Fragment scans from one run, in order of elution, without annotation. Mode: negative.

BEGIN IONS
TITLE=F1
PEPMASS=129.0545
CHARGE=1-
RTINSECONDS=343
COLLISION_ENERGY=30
54.796 100
93.262 86
125.350 91
END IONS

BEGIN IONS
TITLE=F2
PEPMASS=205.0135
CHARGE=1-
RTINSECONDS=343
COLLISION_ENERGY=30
125.872 5
130.017 10
131.012 21
157.862 5
158.011 41
159.008 100
175.019 4
END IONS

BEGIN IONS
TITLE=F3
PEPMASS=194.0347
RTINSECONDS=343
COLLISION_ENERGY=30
61.009 27
88.008 16
89.003 75
116.999 35
130.991 100
146.024 13
158.845 23
162.838 20
190.999 27
192.020 13
END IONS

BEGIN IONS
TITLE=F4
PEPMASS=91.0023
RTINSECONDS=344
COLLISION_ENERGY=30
69.912 35
71.251 100
72.894 45
END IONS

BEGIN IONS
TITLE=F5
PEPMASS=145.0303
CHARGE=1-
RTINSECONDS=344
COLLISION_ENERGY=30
65.685 9
69.578 10
71.317 18
87.024 16
101.004 22
119.565 10
129.248 9
145.030 100
END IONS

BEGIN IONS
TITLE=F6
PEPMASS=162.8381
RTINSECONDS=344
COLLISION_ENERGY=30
92.995 4
101.004 4
103.020 5
118.992 26
133.029 3
135.000 2
142.993 3
160.060 2
161.024 2
162.838 100
END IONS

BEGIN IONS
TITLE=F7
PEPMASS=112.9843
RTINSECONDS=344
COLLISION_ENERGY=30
68.994 100
112.984 6
END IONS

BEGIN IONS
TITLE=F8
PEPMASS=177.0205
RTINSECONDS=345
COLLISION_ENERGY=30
78.958 71
92.994 12
100.008 12
101.004 100
113.001 12
131.014 10
141.868 12
146.026 8
158.925 26
175.004 18
END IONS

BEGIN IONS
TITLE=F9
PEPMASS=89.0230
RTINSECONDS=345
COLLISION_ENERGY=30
59.012 2
60.992 2
71.012 2
84.871 2
87.008 2
89.023 100
END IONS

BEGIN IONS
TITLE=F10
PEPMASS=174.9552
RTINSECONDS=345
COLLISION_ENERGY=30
100.008 8
101.004 14
118.965 8
146.026 4
146.959 100
END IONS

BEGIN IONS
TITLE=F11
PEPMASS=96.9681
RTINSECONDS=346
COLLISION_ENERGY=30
78.957 100
79.956 5
END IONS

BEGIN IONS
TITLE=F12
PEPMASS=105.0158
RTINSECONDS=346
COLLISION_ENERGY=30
61.104 75
72.931 97
86.628 66
96.300 72
105.018 100
END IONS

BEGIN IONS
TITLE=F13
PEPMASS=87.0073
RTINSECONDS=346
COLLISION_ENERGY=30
65.027 25
66.434 24
71.109 63
87.008 100
END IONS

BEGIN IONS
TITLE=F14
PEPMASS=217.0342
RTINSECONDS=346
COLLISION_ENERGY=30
59.012 3
72.930 3
86.009 7
87.005 6
88.039 3
112.985 8
116.071 3
146.961 3
152.996 3
217.033 100
END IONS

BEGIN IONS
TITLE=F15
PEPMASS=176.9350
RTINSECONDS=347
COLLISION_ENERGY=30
78.957 53
92.995 9
100.008 17
101.004 100
113.001 12
141.867 13
146.026 13
158.925 23
175.004 20
176.935 33
END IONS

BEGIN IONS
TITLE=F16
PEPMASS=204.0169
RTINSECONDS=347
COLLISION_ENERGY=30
101.004 7
129.020 4
130.017 22
131.012 20
157.016 9
158.011 100
159.008 94
175.019 7
END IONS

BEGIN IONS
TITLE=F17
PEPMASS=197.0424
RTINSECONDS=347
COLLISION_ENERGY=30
129.055 100
130.058 8
140.950 5
150.979 5
160.840 26
162.838 65
END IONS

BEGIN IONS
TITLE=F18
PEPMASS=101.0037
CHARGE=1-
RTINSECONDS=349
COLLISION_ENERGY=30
72.170 15
73.883 14
101.004 100
END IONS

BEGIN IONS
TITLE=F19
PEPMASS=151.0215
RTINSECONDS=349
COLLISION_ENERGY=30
87.024 4
89.004 6
104.020 13
105.016 100
108.941 5
130.991 10
133.028 5
END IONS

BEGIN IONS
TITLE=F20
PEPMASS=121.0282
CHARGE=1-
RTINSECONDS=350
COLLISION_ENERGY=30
50.676 3
71.910 6
73.704 3
108.569 3
111.419 3
121.028 100
END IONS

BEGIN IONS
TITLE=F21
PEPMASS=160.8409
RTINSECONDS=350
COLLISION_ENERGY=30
57.033 4
59.012 4
72.992 4
99.043 7
100.007 3
101.004 24
129.055 7
132.980 8
146.961 3
160.840 100
END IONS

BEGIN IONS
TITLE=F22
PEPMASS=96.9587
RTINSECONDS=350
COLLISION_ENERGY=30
78.957 66
79.956 3
96.958 100
END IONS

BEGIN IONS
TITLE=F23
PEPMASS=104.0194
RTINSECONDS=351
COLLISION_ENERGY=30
59.012 82
64.667 73
72.083 100
72.190 73
END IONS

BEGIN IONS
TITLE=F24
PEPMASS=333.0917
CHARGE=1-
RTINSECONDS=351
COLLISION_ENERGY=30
74.005 58
75.970 19
129.055 22
174.037 77
199.094 22
211.124 32
245.112 100
287.113 23
288.034 23
315.027 27
END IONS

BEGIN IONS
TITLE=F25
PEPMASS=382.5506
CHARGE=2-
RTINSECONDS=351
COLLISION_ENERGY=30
78.957 100
96.968 11
134.047 52
174.980 9
272.958 9
339.078 15
346.054 8
357.088 12
419.046 21
686.148 15
END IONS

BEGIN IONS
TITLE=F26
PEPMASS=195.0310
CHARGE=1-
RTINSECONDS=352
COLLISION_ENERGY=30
61.009 14
89.003 34
116.998 13
119.014 5
130.991 57
154.993 5
160.840 100
190.999 12
193.016 14
195.030 13
END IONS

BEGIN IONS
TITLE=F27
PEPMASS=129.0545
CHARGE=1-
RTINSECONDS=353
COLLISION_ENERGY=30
52.225 23
57.981 27
61.605 23
66.480 24
70.718 100
129.053 53
END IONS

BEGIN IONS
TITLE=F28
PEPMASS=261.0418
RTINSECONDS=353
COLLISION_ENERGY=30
128.034 5
129.020 23
130.015 100
131.012 58
217.033 19
218.031 24
243.031 10
244.025 9
261.041 9
END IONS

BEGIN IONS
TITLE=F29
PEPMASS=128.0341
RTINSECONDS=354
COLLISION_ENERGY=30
83.519 27
128.034 100
END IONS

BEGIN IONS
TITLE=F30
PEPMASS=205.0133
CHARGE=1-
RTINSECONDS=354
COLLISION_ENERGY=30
130.017 13
131.012 20
158.011 40
159.008 100
175.019 5
END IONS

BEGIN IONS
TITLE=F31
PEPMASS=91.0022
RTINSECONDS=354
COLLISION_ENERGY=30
60.114 34
71.380 100
73.404 45
83.325 40
END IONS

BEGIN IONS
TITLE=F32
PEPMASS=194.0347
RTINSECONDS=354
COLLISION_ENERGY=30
60.012 13
61.009 23
88.008 21
89.003 69
116.998 29
119.015 12
130.991 100
158.845 15
162.838 23
190.999 26
END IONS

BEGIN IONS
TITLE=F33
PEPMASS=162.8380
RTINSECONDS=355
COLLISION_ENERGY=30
72.933 3
87.024 4
92.994 3
101.004 4
103.020 4
118.992 21
120.044 4
133.029 4
142.991 4
162.838 100
END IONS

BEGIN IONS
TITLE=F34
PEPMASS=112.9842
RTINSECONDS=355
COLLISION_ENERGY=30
68.994 100
112.984 6
END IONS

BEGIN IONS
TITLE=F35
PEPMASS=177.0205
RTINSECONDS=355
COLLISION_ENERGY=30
78.957 65
92.995 12
100.008 15
101.004 100
113.001 11
131.014 12
141.868 12
146.025 13
158.925 25
175.003 22
END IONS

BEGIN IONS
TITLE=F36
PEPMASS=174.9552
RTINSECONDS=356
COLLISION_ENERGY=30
100.008 7
101.004 11
118.965 7
146.961 100
174.955 14
END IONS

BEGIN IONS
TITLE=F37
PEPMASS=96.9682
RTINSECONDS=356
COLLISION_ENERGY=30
78.957 100
END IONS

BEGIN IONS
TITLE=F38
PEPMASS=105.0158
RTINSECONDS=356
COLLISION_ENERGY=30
70.845 81
72.992 59
99.612 31
105.018 100
END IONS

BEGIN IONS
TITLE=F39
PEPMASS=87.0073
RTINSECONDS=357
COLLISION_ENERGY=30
56.464 20
57.464 18
63.124 20
72.929 23
76.495 20
78.749 20
84.549 18
87.007 100
END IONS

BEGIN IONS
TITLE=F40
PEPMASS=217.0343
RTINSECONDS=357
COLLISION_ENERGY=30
59.012 2
72.931 3
86.009 6
87.005 7
112.984 6
152.996 3
159.860 4
173.081 2
217.033 100
END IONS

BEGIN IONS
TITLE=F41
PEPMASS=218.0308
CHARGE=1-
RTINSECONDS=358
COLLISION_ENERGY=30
68.994 3
71.095 2
87.005 6
101.004 2
112.984 10
131.012 2
173.025 2
198.982 2
200.019 3
218.031 100
END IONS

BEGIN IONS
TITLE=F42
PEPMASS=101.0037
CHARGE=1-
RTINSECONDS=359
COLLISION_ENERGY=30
72.118 16
73.960 11
88.828 10
101.004 100
END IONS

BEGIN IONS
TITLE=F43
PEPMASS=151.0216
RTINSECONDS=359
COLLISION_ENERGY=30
70.074 5
104.020 22
105.016 100
131.012 10
END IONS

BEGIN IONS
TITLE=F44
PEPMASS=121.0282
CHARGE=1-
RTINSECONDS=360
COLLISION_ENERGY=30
52.214 3
60.061 3
71.673 6
73.482 3
93.059 3
98.529 3
121.028 100
END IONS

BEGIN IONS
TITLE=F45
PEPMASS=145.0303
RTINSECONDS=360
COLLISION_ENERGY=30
58.260 13
87.024 16
98.278 14
101.004 23
103.179 15
132.191 14
145.030 100
END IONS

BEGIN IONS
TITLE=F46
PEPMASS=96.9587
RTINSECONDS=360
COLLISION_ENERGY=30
78.957 71
79.956 4
96.958 100
END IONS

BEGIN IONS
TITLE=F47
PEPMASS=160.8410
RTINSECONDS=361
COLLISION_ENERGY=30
72.992 3
87.008 3
99.043 3
100.008 4
101.004 15
102.051 2
116.927 5
131.983 4
132.980 6
160.840 100
END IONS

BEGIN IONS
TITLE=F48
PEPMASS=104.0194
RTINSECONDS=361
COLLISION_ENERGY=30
66.825 44
67.787 44
71.221 100
84.114 40
95.070 44
END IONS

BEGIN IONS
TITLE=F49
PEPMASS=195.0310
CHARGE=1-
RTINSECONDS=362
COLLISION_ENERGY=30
61.009 15
70.077 26
89.003 55
116.998 17
130.991 82
154.992 6
160.840 100
190.999 16
193.015 18
195.030 12
END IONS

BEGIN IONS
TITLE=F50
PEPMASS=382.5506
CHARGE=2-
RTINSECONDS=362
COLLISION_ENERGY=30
78.957 100
134.047 52
158.925 8
211.002 13
339.079 22
346.060 7
357.090 22
408.016 10
419.046 18
686.148 11
END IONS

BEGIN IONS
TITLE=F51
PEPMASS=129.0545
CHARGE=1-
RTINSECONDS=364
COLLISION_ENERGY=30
70.275 71
71.515 100
78.491 50
100.321 54
101.649 57
129.055 62
END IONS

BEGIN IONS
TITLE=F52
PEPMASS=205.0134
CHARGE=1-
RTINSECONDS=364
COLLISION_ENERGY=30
130.017 10
131.012 22
158.011 40
159.008 100
175.019 5
END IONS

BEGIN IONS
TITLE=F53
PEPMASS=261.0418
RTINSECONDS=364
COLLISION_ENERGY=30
129.020 28
130.017 100
131.012 62
217.036 15
218.031 27
219.027 4
243.030 9
244.029 9
261.044 10
END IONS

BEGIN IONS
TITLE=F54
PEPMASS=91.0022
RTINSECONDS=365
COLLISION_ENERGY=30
72.738 94
72.932 100
END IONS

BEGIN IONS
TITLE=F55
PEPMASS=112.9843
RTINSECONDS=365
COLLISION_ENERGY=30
68.994 100
112.984 5
END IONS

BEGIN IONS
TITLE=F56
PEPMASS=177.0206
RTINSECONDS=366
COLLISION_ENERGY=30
78.957 59
92.995 12
100.008 11
101.004 100
113.001 12
131.014 9
141.867 11
146.026 9
158.925 22
175.003 18
END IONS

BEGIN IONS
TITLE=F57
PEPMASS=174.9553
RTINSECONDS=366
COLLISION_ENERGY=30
100.008 7
101.003 9
118.965 8
146.961 100
174.956 11
END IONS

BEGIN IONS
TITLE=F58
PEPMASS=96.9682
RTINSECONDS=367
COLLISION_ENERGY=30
78.957 100
79.956 5
END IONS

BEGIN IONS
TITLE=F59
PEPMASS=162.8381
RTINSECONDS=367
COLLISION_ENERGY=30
72.931 3
101.004 3
103.020 4
118.992 26
120.044 3
133.031 3
142.991 6
161.026 2
162.838 100
END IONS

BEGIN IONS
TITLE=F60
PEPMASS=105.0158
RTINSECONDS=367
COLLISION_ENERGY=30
51.386 73
60.672 73
65.747 83
72.662 88
72.992 100
73.963 75
98.782 78
END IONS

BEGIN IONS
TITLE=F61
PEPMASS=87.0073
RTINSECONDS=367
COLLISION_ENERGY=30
57.378 19
57.625 18
71.152 61
73.526 18
87.007 100
END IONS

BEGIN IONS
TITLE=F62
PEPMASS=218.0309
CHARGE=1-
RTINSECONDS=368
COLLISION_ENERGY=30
68.994 3
86.009 3
87.005 5
112.985 9
130.015 2
131.012 3
165.839 1
173.027 2
200.019 2
218.031 100
END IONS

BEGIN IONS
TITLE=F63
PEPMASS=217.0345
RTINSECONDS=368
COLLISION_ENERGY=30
86.009 5
87.005 5
97.064 2
112.985 4
127.868 3
155.072 2
159.860 3
189.019 3
199.025 3
217.033 100
END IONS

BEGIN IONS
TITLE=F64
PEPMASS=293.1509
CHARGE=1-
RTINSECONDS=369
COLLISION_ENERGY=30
75.068 2
107.049 15
130.086 34
131.013 11
141.102 18
187.109 19
232.135 4
245.023 3
249.160 5
293.150 100
END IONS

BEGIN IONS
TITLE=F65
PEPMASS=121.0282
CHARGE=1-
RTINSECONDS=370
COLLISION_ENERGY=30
55.212 3
62.216 3
72.175 4
115.560 3
121.028 100
END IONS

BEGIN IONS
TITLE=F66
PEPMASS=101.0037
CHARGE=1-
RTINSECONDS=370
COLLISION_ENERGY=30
50.631 20
65.323 18
72.116 23
101.004 100
END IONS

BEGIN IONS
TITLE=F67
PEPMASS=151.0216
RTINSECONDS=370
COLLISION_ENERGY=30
72.931 7
92.927 6
99.979 7
104.020 22
105.016 100
130.992 22
END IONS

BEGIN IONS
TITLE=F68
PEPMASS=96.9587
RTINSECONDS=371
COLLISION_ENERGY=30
78.957 72
79.956 4
96.958 100
END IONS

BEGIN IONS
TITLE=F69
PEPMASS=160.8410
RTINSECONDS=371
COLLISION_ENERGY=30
57.033 4
71.910 4
87.007 3
99.043 5
100.008 4
101.004 16
129.055 3
132.980 7
146.959 3
160.840 100
END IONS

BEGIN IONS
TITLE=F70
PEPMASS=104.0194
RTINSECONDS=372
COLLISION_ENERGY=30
50.045 79
50.924 89
59.012 100
62.985 82
72.084 99
82.968 90
91.005 84
92.912 83
96.947 88
101.873 95
END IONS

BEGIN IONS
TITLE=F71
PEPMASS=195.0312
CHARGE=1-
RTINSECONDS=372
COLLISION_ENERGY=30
61.009 22
88.008 8
89.003 45
116.998 22
119.014 8
130.991 88
160.840 100
190.999 12
193.015 14
195.030 9
END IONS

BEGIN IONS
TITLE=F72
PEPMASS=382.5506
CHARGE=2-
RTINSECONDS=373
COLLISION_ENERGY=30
70.073 16
78.957 100
134.047 57
158.925 11
272.958 15
339.078 20
357.088 19
408.016 12
419.046 16
686.148 11
END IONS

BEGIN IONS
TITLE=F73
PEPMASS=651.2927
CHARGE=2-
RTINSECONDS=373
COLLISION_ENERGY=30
96.007 20
128.034 100
146.044 27
226.119 35
297.156 26
337.150 21
355.163 21
510.308 19
528.321 18
572.338 17
END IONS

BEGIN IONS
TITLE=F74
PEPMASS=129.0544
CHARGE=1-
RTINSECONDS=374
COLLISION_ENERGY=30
72.956 27
110.088 27
129.055 100
END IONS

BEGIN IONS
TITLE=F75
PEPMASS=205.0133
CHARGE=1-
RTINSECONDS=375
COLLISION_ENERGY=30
130.017 13
131.012 21
158.011 35
159.008 100
175.019 4
END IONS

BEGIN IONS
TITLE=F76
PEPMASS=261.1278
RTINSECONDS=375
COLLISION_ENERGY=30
129.020 25
130.015 100
131.012 66
217.033 15
218.031 29
243.031 11
244.026 9
261.128 77
END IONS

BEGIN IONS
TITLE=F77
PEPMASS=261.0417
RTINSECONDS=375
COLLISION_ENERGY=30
129.020 24
130.015 100
131.012 60
217.033 18
218.031 24
243.031 11
244.026 9
END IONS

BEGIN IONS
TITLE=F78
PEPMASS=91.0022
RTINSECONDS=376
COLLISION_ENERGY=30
56.121 49
58.698 52
60.418 46
65.715 47
67.488 47
71.855 100
83.406 54
86.638 46
END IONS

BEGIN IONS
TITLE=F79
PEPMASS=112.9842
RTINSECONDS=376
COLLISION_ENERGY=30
68.994 100
112.985 5
END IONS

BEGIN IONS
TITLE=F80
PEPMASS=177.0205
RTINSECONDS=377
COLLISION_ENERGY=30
78.957 65
92.994 16
100.008 12
101.004 100
113.001 14
131.014 10
141.867 12
146.026 8
158.925 19
175.004 18
END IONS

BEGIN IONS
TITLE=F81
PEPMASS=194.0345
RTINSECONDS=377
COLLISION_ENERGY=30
61.009 30
88.008 19
89.003 65
116.999 26
130.991 100
148.982 12
158.845 14
162.838 18
190.999 25
192.020 12
END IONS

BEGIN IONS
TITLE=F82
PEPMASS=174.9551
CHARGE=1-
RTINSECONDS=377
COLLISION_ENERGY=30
100.008 5
101.004 9
118.965 9
146.959 100
174.955 12
END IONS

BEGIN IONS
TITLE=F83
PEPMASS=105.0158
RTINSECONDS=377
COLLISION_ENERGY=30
51.357 67
52.455 63
54.995 66
65.161 66
72.992 100
105.018 81
END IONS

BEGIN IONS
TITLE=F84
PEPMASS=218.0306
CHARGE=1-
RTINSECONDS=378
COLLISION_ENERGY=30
68.994 3
69.892 3
86.009 2
87.005 5
112.984 9
130.015 1
131.012 2
173.025 2
200.019 2
218.031 100
END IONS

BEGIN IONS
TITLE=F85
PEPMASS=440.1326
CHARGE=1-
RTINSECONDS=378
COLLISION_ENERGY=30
128.034 12
175.050 6
293.079 18
311.092 100
312.094 8
353.140 9
378.130 14
396.142 63
422.123 14
440.135 64
END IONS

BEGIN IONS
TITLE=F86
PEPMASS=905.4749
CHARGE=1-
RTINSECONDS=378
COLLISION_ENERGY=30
127.051 4
128.034 5
198.087 20
292.167 7
497.277 100
498.281 12
515.287 15
606.282 5
612.302 9
905.472 23
END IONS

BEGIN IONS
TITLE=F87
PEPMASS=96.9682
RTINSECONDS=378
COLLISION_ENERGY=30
78.957 100
79.956 6
END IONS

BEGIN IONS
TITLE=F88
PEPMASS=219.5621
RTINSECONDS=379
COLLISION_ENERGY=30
87.005 29
89.004 14
112.984 41
155.039 100
173.025 16
174.024 27
175.048 84
176.094 16
198.067 15
207.038 34
END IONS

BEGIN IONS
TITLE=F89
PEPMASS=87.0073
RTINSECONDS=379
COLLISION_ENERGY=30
54.629 23
60.991 24
61.439 23
66.610 30
67.316 24
71.874 36
78.251 24
80.598 24
87.008 100
END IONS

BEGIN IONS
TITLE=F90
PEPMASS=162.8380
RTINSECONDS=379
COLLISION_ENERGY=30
50.046 2
92.049 4
101.004 4
118.029 3
118.992 24
133.031 6
142.991 9
162.838 100
END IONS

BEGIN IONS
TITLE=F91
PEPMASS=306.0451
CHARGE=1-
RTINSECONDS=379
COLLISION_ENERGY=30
131.012 15
174.024 100
175.019 83
218.031 10
219.027 10
261.044 9
262.039 14
287.040 22
288.033 69
289.029 10
END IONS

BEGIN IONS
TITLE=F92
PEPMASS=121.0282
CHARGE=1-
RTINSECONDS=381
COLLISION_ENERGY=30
71.674 7
90.837 3
121.028 100
END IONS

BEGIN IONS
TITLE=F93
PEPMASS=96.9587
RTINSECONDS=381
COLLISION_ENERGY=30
78.957 73
79.956 4
96.958 100
END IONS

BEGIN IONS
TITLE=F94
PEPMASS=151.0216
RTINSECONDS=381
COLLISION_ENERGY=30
89.003 4
104.020 19
105.016 100
130.991 19
END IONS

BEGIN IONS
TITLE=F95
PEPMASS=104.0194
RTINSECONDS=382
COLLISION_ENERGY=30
52.316 94
57.498 92
72.082 100
75.826 90
END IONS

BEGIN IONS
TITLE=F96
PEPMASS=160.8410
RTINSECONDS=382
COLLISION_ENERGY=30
57.033 4
72.992 5
99.043 6
100.008 3
101.004 13
115.019 3
116.927 4
131.983 3
132.980 10
160.840 100
END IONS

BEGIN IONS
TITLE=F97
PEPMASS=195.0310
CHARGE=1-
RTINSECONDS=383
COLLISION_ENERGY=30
61.009 16
88.008 9
89.004 45
116.999 18
130.991 79
148.984 9
154.992 9
160.842 100
190.999 10
193.015 19
END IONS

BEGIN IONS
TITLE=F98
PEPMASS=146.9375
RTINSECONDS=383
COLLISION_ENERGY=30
61.030 71
73.018 77
75.895 78
102.947 100
END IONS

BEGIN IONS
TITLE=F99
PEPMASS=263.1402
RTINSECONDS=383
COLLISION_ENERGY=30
115.086 56
130.016 10
131.012 100
147.044 18
164.071 13
219.027 25
219.150 8
245.022 9
263.141 57
END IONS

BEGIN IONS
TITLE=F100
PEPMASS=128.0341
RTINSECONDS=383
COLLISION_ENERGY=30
56.585 19
67.017 22
71.238 44
71.667 20
78.554 23
86.203 25
104.180 21
128.034 100
END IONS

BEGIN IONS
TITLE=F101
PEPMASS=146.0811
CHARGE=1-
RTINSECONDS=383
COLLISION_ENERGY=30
58.972 43
79.946 53
87.008 58
101.004 68
102.947 100
146.081 80
END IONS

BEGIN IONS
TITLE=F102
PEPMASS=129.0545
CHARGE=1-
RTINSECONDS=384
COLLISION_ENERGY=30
54.776 21
58.163 18
70.077 100
72.734 20
99.333 22
END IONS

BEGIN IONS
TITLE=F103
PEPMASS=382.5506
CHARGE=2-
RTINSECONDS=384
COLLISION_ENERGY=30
71.332 7
78.957 100
134.046 48
158.925 8
211.002 10
272.958 9
339.078 15
357.088 16
419.042 23
686.131 10
END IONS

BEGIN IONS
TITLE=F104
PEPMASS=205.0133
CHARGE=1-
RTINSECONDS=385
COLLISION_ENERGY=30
130.017 9
131.012 21
158.011 39
159.008 100
END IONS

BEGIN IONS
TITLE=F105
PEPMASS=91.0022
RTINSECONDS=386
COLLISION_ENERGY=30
55.427 51
59.946 69
62.730 47
67.850 52
71.255 100
84.021 55
END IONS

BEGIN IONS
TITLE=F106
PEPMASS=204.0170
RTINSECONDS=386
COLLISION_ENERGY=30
130.017 19
131.012 18
157.015 9
158.011 100
159.008 96
174.024 5
175.019 5
END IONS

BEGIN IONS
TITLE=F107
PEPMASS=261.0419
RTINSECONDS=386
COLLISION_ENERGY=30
129.020 24
130.017 100
131.012 58
217.033 15
218.031 25
243.030 9
244.026 7
261.039 9
END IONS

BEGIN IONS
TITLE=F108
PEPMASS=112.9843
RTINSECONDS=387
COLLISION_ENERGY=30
68.994 100
112.984 5
END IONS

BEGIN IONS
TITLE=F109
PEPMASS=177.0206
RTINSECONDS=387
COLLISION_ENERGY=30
78.957 71
92.995 17
100.008 12
101.004 100
113.001 21
131.015 11
141.867 18
146.026 8
158.925 25
175.004 18
END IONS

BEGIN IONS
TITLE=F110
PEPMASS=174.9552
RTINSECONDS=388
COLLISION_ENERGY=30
101.004 7
118.965 8
146.961 100
174.956 12
END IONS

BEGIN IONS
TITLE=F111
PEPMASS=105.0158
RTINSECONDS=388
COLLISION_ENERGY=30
72.931 65
105.018 100
END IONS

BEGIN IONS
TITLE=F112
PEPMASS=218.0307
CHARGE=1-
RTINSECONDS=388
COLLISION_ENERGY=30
68.994 2
86.009 2
87.005 6
112.984 7
130.017 1
131.012 2
172.028 1
173.025 2
200.019 2
218.031 100
END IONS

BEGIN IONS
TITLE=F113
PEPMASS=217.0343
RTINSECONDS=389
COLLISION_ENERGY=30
72.932 2
86.009 5
87.005 6
112.985 4
130.017 2
131.012 2
172.028 3
199.022 2
200.019 4
217.033 100
END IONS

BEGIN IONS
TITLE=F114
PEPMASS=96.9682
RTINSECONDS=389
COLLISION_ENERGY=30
78.957 100
79.956 6
END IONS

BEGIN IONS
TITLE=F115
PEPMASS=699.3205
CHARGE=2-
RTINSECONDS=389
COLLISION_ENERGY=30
131.045 24
198.088 50
380.160 69
477.176 28
485.287 65
495.182 100
681.315 24
867.431 68
868.423 35
885.446 26
END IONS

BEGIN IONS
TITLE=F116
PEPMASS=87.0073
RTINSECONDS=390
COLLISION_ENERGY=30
50.669 19
69.730 100
82.966 20
84.441 21
87.008 67
END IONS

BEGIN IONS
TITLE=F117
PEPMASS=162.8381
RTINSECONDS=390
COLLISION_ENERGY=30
68.047 2
69.907 2
72.933 2
92.049 4
92.995 4
101.003 2
103.020 3
118.991 25
142.991 6
162.838 100
END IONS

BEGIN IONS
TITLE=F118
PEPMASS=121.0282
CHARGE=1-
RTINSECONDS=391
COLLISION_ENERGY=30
60.563 2
71.673 4
94.418 2
121.028 100
END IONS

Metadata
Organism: Homo sapiens
Mass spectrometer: Agilent 6545 QTOF
Study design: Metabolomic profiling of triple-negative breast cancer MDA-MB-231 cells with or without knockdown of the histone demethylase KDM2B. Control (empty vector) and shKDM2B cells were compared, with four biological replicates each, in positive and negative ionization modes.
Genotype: control (empty vector)
Material: breast cancer cells
Strain: MDA-MB-231
Extract: 80% methanol
Sample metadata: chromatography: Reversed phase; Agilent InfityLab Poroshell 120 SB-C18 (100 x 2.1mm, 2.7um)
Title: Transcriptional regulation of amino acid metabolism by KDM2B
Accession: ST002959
